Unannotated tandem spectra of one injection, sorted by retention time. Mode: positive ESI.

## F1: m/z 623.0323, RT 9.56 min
289.931 : 7
331.945 : 10
351.952 : 8
355.180 : 9
393.964 : 16
395.959 : 4
413.971 : 15
415.968 : 9
455.983 : 15
457.979 : 7
475.990 : 17
477.984 : 31
540.005 : 81
541.005 : 11
558.017 : 30
623.032 : 100

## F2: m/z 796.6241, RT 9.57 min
146.956 : 3
184.053 : 100
185.056 : 7
591.573 : 2
737.548 : 7
738.551 : 4
793.657 : 3
794.667 : 2
796.626 : 11

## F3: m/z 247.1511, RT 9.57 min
83.028 : 10
107.030 : 15
124.059 : 100
125.065 : 7
131.041 : 5
148.061 : 33
149.068 : 6
165.090 : 9

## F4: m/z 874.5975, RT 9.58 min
85.067 : 8
120.937 : 6
146.955 : 5
207.979 : 100
667.603 : 29
668.605 : 15
669.611 : 5
685.614 : 5
686.619 : 6
689.586 : 7
690.593 : 5
787.567 : 13
813.569 : 9
871.742 : 8
872.587 : 5
872.656 : 9
872.708 : 5
874.595 : 46

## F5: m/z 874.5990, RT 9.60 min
120.938 : 8
207.979 : 100
667.605 : 20
668.598 : 11
685.614 : 7
686.619 : 9
689.585 : 13
690.586 : 6
770.638 : 4
787.570 : 11
788.570 : 10
789.565 : 4
813.579 : 7
814.574 : 6
871.758 : 5
872.653 : 6
872.733 : 7
874.594 : 44

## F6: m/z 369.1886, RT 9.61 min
123.014 : 56
139.043 : 29
163.049 : 50
179.046 : 35
181.062 : 100
183.038 : 31
184.868 : 90
195.078 : 37
207.083 : 28
209.062 : 43
237.090 : 42
239.081 : 35
251.113 : 41
285.002 : 35
293.128 : 34
295.137 : 28
301.093 : 27
309.153 : 30

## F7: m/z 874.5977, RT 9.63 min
71.050 : 5
120.939 : 5
146.957 : 9
207.980 : 100
284.804 : 4
667.606 : 29
668.608 : 19
669.615 : 6
689.590 : 12
769.639 : 5
770.646 : 5
787.563 : 10
788.558 : 5
813.593 : 8
814.580 : 4
871.736 : 13
872.751 : 8
874.598 : 37

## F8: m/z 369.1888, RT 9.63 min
107.052 : 22
123.013 : 36
123.052 : 25
137.029 : 45
139.047 : 22
179.084 : 27
181.065 : 33
183.041 : 40
184.870 : 100
193.066 : 25
209.069 : 24
223.074 : 35
237.096 : 80
249.092 : 23
251.112 : 23
293.126 : 47
295.145 : 31
367.165 : 42

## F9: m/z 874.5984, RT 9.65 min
120.938 : 5
184.056 : 4
207.980 : 100
667.604 : 26
668.612 : 16
686.622 : 6
689.589 : 10
707.598 : 4
769.627 : 6
787.564 : 16
788.573 : 10
813.585 : 9
814.574 : 4
871.738 : 8
872.565 : 6
872.664 : 5
872.737 : 9
874.595 : 35

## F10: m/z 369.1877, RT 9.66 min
81.037 : 31
123.014 : 71
155.014 : 33
175.013 : 33
177.070 : 78
181.063 : 67
183.035 : 33
184.868 : 100
187.126 : 32
204.045 : 35
209.091 : 30
223.080 : 38
235.111 : 36
237.093 : 55
279.153 : 36
295.141 : 45
353.172 : 36
367.158 : 55

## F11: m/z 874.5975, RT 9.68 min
113.104 : 7
207.979 : 100
429.268 : 5
667.603 : 34
668.610 : 23
669.608 : 10
685.615 : 5
689.590 : 16
690.588 : 11
769.632 : 5
787.563 : 10
788.567 : 10
813.585 : 8
871.737 : 13
872.589 : 7
872.689 : 8
872.750 : 6
874.594 : 44

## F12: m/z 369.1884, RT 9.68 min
105.040 : 27
123.014 : 33
162.880 : 23
179.048 : 56
179.085 : 37
181.060 : 46
183.044 : 33
184.867 : 100
195.081 : 45
205.069 : 28
223.075 : 27
225.089 : 31
237.096 : 36
279.142 : 30
309.156 : 25
311.132 : 24
367.156 : 40
367.190 : 28

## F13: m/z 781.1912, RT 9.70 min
146.957 : 1
184.052 : 1
223.049 : 1
284.994 : 1
355.064 : 1
356.063 : 2
357.055 : 1
361.015 : 1
371.093 : 1
437.182 : 1
447.279 : 1
451.254 : 1
723.532 : 2
777.654 : 2
778.655 : 1
779.527 : 1
779.689 : 1
781.190 : 100

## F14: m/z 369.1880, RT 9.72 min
123.014 : 66
126.003 : 30
163.050 : 58
163.088 : 34
179.044 : 44
179.082 : 31
181.062 : 78
184.868 : 100
197.056 : 48
223.077 : 64
237.091 : 56
239.074 : 57
249.094 : 31
285.000 : 42
293.130 : 61
307.194 : 35
367.160 : 63
367.201 : 30

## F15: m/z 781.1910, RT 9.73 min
123.018 : 1
135.090 : 1
184.051 : 3
284.800 : 1
299.048 : 1
321.303 : 2
355.060 : 1
356.064 : 1
437.192 : 2
447.278 : 3
451.251 : 2
452.256 : 1
723.538 : 4
777.660 : 4
778.659 : 5
779.522 : 3
779.658 : 2
781.189 : 100

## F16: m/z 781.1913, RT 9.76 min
146.956 : 6
179.048 : 3
184.051 : 11
395.251 : 3
437.191 : 6
447.282 : 6
451.251 : 4
723.533 : 7
724.534 : 6
736.650 : 3
759.651 : 3
777.661 : 8
778.659 : 10
779.452 : 4
779.527 : 7
779.630 : 4
779.673 : 7
781.190 : 100

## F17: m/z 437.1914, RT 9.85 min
179.084 : 5
181.061 : 6
184.868 : 9
193.063 : 5
195.082 : 3
207.124 : 4
237.099 : 4
249.091 : 5
267.079 : 6
279.142 : 4
289.163 : 4
349.148 : 4
349.189 : 6
367.003 : 4
404.203 : 4
435.210 : 12
435.263 : 3
437.189 : 100

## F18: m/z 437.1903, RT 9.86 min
99.015 : 5
123.016 : 4
137.030 : 5
177.068 : 5
179.049 : 4
184.870 : 15
221.099 : 7
265.124 : 5
267.108 : 5
325.148 : 5
375.206 : 4
377.123 : 5
379.160 : 4
381.176 : 4
435.156 : 5
435.219 : 13
435.343 : 4
437.187 : 100

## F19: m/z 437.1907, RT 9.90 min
181.063 : 10
184.868 : 10
205.067 : 5
209.059 : 11
219.083 : 6
223.073 : 7
235.083 : 7
237.095 : 9
295.136 : 6
303.111 : 7
307.099 : 8
349.189 : 7
351.169 : 6
378.158 : 6
434.253 : 7
435.193 : 6
435.229 : 10
437.189 : 100

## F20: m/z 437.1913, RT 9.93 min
184.866 : 10
193.065 : 8
209.059 : 11
221.100 : 6
235.116 : 6
252.859 : 5
267.107 : 10
291.183 : 5
295.112 : 6
321.124 : 5
335.174 : 6
351.169 : 5
351.201 : 5
375.165 : 5
377.190 : 6
435.176 : 9
435.227 : 11
437.189 : 100

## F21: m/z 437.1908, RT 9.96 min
123.012 : 4
177.070 : 4
181.064 : 4
183.044 : 3
184.868 : 8
193.063 : 10
207.082 : 5
221.060 : 4
223.082 : 4
251.074 : 5
267.099 : 5
377.151 : 4
377.187 : 6
377.228 : 4
379.171 : 5
435.185 : 7
435.223 : 6
437.188 : 100

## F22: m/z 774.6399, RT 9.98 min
184.053 : 100
185.056 : 8
371.250 : 6
389.252 : 2
712.533 : 3
771.623 : 12
772.630 : 8
774.635 : 10

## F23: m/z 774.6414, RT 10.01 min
184.053 : 100
185.056 : 6
371.247 : 3
389.260 : 3
753.611 : 2
771.563 : 2
771.629 : 12
772.632 : 10
774.641 : 10

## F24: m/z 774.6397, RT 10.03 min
184.053 : 100
185.056 : 5
371.248 : 3
389.260 : 3
771.628 : 10
772.629 : 13
774.640 : 8

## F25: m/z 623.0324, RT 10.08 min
289.931 : 5
329.948 : 4
331.943 : 10
351.955 : 7
353.945 : 5
373.957 : 4
393.962 : 15
413.972 : 14
415.967 : 9
455.981 : 15
457.979 : 7
475.990 : 17
477.986 : 34
478.978 : 4
540.005 : 82
541.008 : 9
558.016 : 25
623.031 : 100

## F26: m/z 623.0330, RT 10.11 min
289.931 : 6
290.916 : 5
331.945 : 9
351.952 : 4
373.956 : 5
393.963 : 16
413.971 : 10
415.968 : 10
455.983 : 20
457.981 : 4
475.991 : 13
477.986 : 27
478.985 : 4
540.004 : 71
541.005 : 9
558.017 : 24
623.033 : 100

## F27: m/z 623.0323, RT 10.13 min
289.932 : 5
291.928 : 7
331.941 : 14
333.942 : 6
351.955 : 6
353.948 : 6
393.965 : 18
413.972 : 16
415.965 : 15
455.985 : 21
457.978 : 5
475.990 : 21
477.986 : 38
478.991 : 4
540.005 : 93
541.003 : 7
558.013 : 28
623.032 : 100

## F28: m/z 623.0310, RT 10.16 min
245.923 : 5
269.922 : 5
287.938 : 4
331.945 : 12
333.939 : 4
351.951 : 7
353.945 : 6
393.963 : 22
413.968 : 11
415.968 : 13
455.981 : 20
475.991 : 22
477.984 : 34
540.003 : 96
541.005 : 9
558.013 : 28
559.021 : 5
623.032 : 100

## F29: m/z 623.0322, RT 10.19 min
289.932 : 6
290.915 : 5
331.943 : 8
351.952 : 10
353.949 : 5
373.956 : 5
393.962 : 18
395.966 : 4
413.971 : 10
415.966 : 12
455.983 : 22
475.989 : 21
477.986 : 34
478.984 : 5
540.002 : 80
541.004 : 10
558.014 : 24
623.031 : 100

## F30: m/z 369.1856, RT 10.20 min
137.032 : 45
177.064 : 37
179.045 : 65
183.041 : 50
197.058 : 35
209.058 : 45
223.076 : 56
235.114 : 56
237.095 : 100
239.070 : 39
239.093 : 36
295.151 : 46
301.124 : 39
309.156 : 54
311.131 : 57
311.169 : 35
366.377 : 39
367.167 : 86

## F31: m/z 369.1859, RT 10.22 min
123.088 : 33
139.051 : 33
163.052 : 37
165.030 : 51
179.049 : 40
179.081 : 49
181.061 : 100
183.044 : 95
184.866 : 34
197.059 : 81
204.040 : 38
209.061 : 38
223.079 : 99
237.095 : 70
239.082 : 35
295.148 : 35
311.132 : 53
367.165 : 87

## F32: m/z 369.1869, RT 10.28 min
121.033 : 51
121.071 : 35
123.013 : 69
124.994 : 35
137.030 : 37
179.046 : 28
179.082 : 96
181.064 : 57
197.062 : 31
209.057 : 50
237.090 : 100
249.091 : 35
295.140 : 55
309.117 : 43
311.131 : 39
367.126 : 32
367.166 : 77
367.239 : 51

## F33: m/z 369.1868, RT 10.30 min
121.035 : 35
123.015 : 100
179.050 : 34
181.061 : 65
184.868 : 27
197.058 : 45
209.054 : 35
223.076 : 64
235.112 : 33
237.094 : 45
238.096 : 42
266.985 : 36
279.145 : 32
309.120 : 41
311.166 : 43
367.133 : 32
367.161 : 63
367.196 : 66

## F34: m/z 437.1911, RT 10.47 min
137.033 : 5
193.064 : 6
209.060 : 12
237.094 : 7
251.075 : 6
267.111 : 6
281.085 : 4
293.127 : 12
295.133 : 6
309.149 : 5
321.115 : 4
349.153 : 4
351.173 : 4
375.201 : 4
381.184 : 7
435.177 : 7
435.227 : 6
437.189 : 100

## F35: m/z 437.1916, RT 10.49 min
123.014 : 6
163.049 : 7
191.048 : 4
193.067 : 7
209.062 : 7
221.104 : 4
223.074 : 6
237.093 : 4
251.073 : 6
267.108 : 6
293.124 : 4
307.138 : 4
349.182 : 4
377.186 : 4
435.183 : 7
435.229 : 6
435.262 : 8
437.190 : 100

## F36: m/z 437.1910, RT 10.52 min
137.031 : 4
177.065 : 4
181.063 : 5
205.067 : 5
209.063 : 7
235.115 : 4
237.094 : 7
249.096 : 8
265.089 : 4
291.146 : 5
351.171 : 4
369.189 : 5
377.165 : 5
393.226 : 4
435.190 : 12
435.226 : 6
435.302 : 8
437.190 : 100

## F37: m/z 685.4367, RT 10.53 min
123.013 : 3
181.029 : 3
181.062 : 5
193.068 : 3
209.059 : 4
221.102 : 4
277.090 : 3
295.138 : 5
307.142 : 3
323.139 : 3
337.162 : 3
365.191 : 3
437.184 : 4
619.530 : 3
683.320 : 3
683.526 : 4
683.636 : 4
685.436 : 100

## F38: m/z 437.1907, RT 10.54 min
123.013 : 8
163.051 : 6
177.065 : 5
204.041 : 5
205.066 : 7
209.059 : 7
219.081 : 6
223.078 : 5
235.112 : 4
237.092 : 7
251.105 : 4
263.106 : 5
293.123 : 5
309.117 : 6
321.129 : 6
435.197 : 7
435.232 : 8
437.187 : 100

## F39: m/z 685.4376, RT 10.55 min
123.012 : 4
181.063 : 9
197.055 : 4
221.100 : 3
235.114 : 3
237.092 : 3
309.155 : 4
325.155 : 4
329.146 : 4
367.164 : 5
437.191 : 8
683.303 : 4
683.348 : 7
683.438 : 5
683.524 : 7
683.555 : 9
683.615 : 5
685.436 : 100

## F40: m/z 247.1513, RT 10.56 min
116.945 : 12
120.944 : 6
124.059 : 100
135.944 : 12
136.962 : 5
148.061 : 30
150.940 : 9
151.952 : 9
162.028 : 5
165.089 : 9

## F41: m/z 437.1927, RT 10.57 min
123.014 : 9
179.045 : 5
179.082 : 9
191.044 : 5
193.063 : 6
195.083 : 7
205.065 : 5
207.081 : 5
209.061 : 11
223.075 : 5
237.098 : 5
249.096 : 5
265.085 : 5
267.107 : 7
321.129 : 6
435.189 : 6
435.231 : 7
437.190 : 100

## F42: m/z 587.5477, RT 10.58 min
123.012 : 2
179.046 : 2
181.024 : 2
195.080 : 2
207.080 : 2
209.062 : 2
226.936 : 2
237.095 : 2
255.105 : 3
279.103 : 1
329.144 : 2
341.147 : 1
584.456 : 2
584.500 : 4
585.451 : 5
585.486 : 7
585.517 : 6
587.547 : 100

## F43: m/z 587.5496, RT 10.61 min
123.014 : 4
179.086 : 2
197.063 : 3
197.096 : 2
255.106 : 2
267.103 : 2
295.109 : 2
311.141 : 3
311.284 : 3
315.181 : 2
333.187 : 2
341.192 : 2
584.502 : 4
585.300 : 2
585.368 : 2
585.471 : 3
585.529 : 4
587.546 : 100

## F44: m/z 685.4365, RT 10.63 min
123.013 : 6
169.024 : 3
181.063 : 6
195.074 : 4
226.940 : 3
237.089 : 5
249.090 : 3
323.138 : 5
353.160 : 3
365.180 : 4
381.172 : 5
437.193 : 4
619.518 : 6
683.316 : 4
683.430 : 6
683.568 : 6
683.627 : 10
685.439 : 100

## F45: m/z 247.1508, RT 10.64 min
107.030 : 7
114.951 : 9
118.946 : 11
124.059 : 100
134.945 : 14
145.945 : 5
148.063 : 40
149.065 : 9
165.091 : 10
182.953 : 9

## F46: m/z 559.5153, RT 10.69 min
90.945 : 2
123.014 : 4
158.941 : 3
181.065 : 3
184.964 : 3
191.047 : 3
203.090 : 2
211.077 : 3
235.113 : 3
237.094 : 3
295.141 : 2
305.165 : 2
501.303 : 2
503.359 : 2
557.258 : 2
557.413 : 4
557.487 : 5
559.515 : 100

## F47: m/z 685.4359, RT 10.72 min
123.018 : 3
158.942 : 4
181.061 : 5
195.080 : 5
221.097 : 4
223.076 : 3
237.095 : 6
325.154 : 4
367.165 : 4
369.183 : 5
385.173 : 3
627.560 : 6
683.359 : 8
683.443 : 5
683.529 : 7
683.563 : 7
683.625 : 6
685.438 : 100

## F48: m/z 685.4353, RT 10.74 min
123.013 : 9
153.027 : 3
193.065 : 3
226.936 : 3
235.118 : 4
293.091 : 3
295.140 : 5
329.147 : 3
337.153 : 4
339.132 : 3
437.191 : 5
627.541 : 5
628.565 : 5
683.346 : 4
683.397 : 6
683.563 : 7
683.640 : 3
685.436 : 100

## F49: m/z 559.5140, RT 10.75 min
90.943 : 2
123.012 : 3
137.030 : 2
193.102 : 2
195.080 : 4
197.061 : 4
209.067 : 2
216.904 : 2
223.073 : 2
237.093 : 5
239.071 : 2
239.106 : 2
309.158 : 2
359.208 : 2
367.202 : 2
483.259 : 2
557.497 : 17
559.515 : 100

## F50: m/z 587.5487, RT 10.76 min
181.061 : 3
197.057 : 2
209.059 : 3
235.112 : 2
237.093 : 2
237.124 : 2
253.129 : 2
311.139 : 2
325.148 : 2
419.201 : 2
437.196 : 2
529.369 : 1
584.359 : 2
585.291 : 4
585.451 : 7
585.512 : 4
585.601 : 1
587.548 : 100

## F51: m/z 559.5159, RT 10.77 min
97.032 : 2
123.012 : 2
177.066 : 3
179.086 : 2
181.065 : 5
193.065 : 3
197.059 : 3
209.101 : 2
221.098 : 2
223.079 : 3
253.128 : 2
283.103 : 2
295.141 : 3
307.139 : 2
503.286 : 2
557.409 : 3
557.496 : 33
559.514 : 100

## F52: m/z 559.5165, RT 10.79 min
90.946 : 2
123.016 : 2
137.027 : 2
177.062 : 2
181.064 : 3
216.903 : 2
237.096 : 2
239.106 : 2
251.107 : 2
255.103 : 4
311.133 : 3
429.284 : 2
437.190 : 2
485.241 : 2
557.298 : 2
557.429 : 3
557.500 : 29
559.515 : 100

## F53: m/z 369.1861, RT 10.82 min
121.035 : 19
123.014 : 39
124.994 : 17
164.055 : 19
177.070 : 39
179.045 : 28
181.062 : 76
195.082 : 21
197.058 : 21
209.061 : 29
223.075 : 33
237.094 : 100
279.145 : 18
295.091 : 16
309.123 : 19
367.124 : 24
367.163 : 43
367.206 : 30

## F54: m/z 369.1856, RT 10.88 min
123.013 : 53
132.957 : 17
179.043 : 24
179.081 : 26
181.066 : 58
183.041 : 30
191.048 : 16
193.064 : 18
195.081 : 35
223.075 : 22
237.092 : 45
237.126 : 16
238.096 : 18
251.109 : 24
255.106 : 20
279.112 : 27
311.133 : 18
367.202 : 100

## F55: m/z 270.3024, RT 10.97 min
102.093 : 2
116.957 : 3
158.165 : 3
186.200 : 32
187.203 : 5
204.041 : 8
226.234 : 11
227.236 : 3
254.238 : 2
268.247 : 3
270.302 : 100

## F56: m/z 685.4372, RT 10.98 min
683.603 : 1
685.437 : 100

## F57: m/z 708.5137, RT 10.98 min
383.131 : 3
439.199 : 12
440.207 : 5
495.263 : 86
496.269 : 22
497.271 : 4
551.328 : 91
552.331 : 37
553.329 : 10
607.391 : 100
608.395 : 41
609.397 : 9
663.454 : 78
664.459 : 32
665.458 : 13
705.476 : 3

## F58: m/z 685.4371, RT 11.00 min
685.437 : 100

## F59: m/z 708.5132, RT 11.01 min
439.198 : 14
440.198 : 3
495.262 : 82
496.266 : 27
497.270 : 5
551.327 : 100
552.330 : 36
553.332 : 6
607.391 : 94
608.395 : 43
609.396 : 9
663.454 : 76
664.458 : 41
665.465 : 10
708.509 : 2

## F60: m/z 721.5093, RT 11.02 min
439.197 : 2
495.263 : 10
496.267 : 4
551.327 : 14
552.330 : 4
607.391 : 13
608.395 : 5
663.454 : 8
664.461 : 3
685.438 : 100
686.442 : 5

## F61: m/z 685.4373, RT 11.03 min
685.438 : 100

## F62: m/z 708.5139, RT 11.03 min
383.132 : 4
439.198 : 19
440.200 : 5
495.263 : 93
496.268 : 29
497.271 : 5
551.327 : 100
552.331 : 42
553.332 : 7
607.392 : 98
608.395 : 46
609.399 : 10
663.454 : 78
664.458 : 37
665.462 : 8
708.514 : 2

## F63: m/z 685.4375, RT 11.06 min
685.437 : 100

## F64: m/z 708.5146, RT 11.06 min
437.190 : 4
439.201 : 21
440.205 : 5
495.264 : 87
496.267 : 26
497.268 : 5
551.328 : 100
552.331 : 40
553.336 : 7
607.390 : 95
608.395 : 45
609.403 : 8
610.405 : 3
663.454 : 77
664.457 : 41
665.461 : 11

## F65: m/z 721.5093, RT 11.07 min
439.202 : 2
495.266 : 8
496.275 : 2
551.327 : 13
552.333 : 3
607.389 : 10
608.392 : 3
663.458 : 6
685.437 : 100
686.437 : 5

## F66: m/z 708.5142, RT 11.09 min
237.096 : 4
363.169 : 3
369.200 : 4
389.188 : 5
439.201 : 15
440.208 : 6
495.264 : 84
496.263 : 29
551.328 : 100
552.331 : 31
553.335 : 7
607.390 : 93
608.394 : 42
609.394 : 11
663.452 : 79
664.459 : 29
665.461 : 7
708.514 : 4

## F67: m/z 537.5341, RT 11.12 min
281.282 : 17
282.267 : 100
283.269 : 22
284.275 : 2
299.294 : 24
300.297 : 5
537.538 : 2

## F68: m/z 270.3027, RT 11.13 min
83.052 : 4
102.098 : 5
184.184 : 6
186.202 : 38
187.205 : 5
204.041 : 7
226.236 : 12
254.233 : 3
270.302 : 100

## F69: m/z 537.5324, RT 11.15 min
281.282 : 18
282.267 : 100
283.269 : 19
284.273 : 2
299.293 : 16
300.297 : 4
537.532 : 3

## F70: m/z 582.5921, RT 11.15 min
181.065 : 4
281.281 : 25
282.267 : 100
283.271 : 20
284.274 : 3
295.140 : 2
299.294 : 47
300.300 : 8
310.299 : 2
537.533 : 17
538.539 : 7
539.549 : 2
580.597 : 4
580.638 : 7

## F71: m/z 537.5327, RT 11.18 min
123.014 : 3
132.962 : 2
179.048 : 2
181.063 : 4
193.062 : 3
235.115 : 3
237.095 : 2
256.247 : 4
281.283 : 19
282.267 : 100
283.269 : 25
284.273 : 2
295.141 : 2
299.294 : 17
300.293 : 3
309.156 : 3
535.281 : 3
537.535 : 4

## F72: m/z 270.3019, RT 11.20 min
102.097 : 3
149.050 : 3
158.168 : 2
184.187 : 2
186.201 : 37
187.203 : 5
197.058 : 2
204.041 : 4
226.235 : 6
230.120 : 3
270.302 : 100

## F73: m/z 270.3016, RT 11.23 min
64.937 : 2
85.066 : 3
102.097 : 3
132.957 : 2
134.977 : 3
158.167 : 2
184.185 : 2
186.201 : 32
187.203 : 4
189.094 : 2
204.043 : 2
226.237 : 8
237.106 : 2
254.226 : 2
268.246 : 3
270.302 : 100

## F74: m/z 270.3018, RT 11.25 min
72.045 : 2
102.097 : 5
121.073 : 2
184.186 : 3
186.202 : 43
187.205 : 6
202.025 : 2
204.049 : 3
226.235 : 6
268.248 : 4
270.301 : 100

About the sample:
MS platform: maXis
Run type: standard
Dataset: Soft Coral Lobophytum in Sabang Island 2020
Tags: Soft Coral, Diterpene, Cembranoids
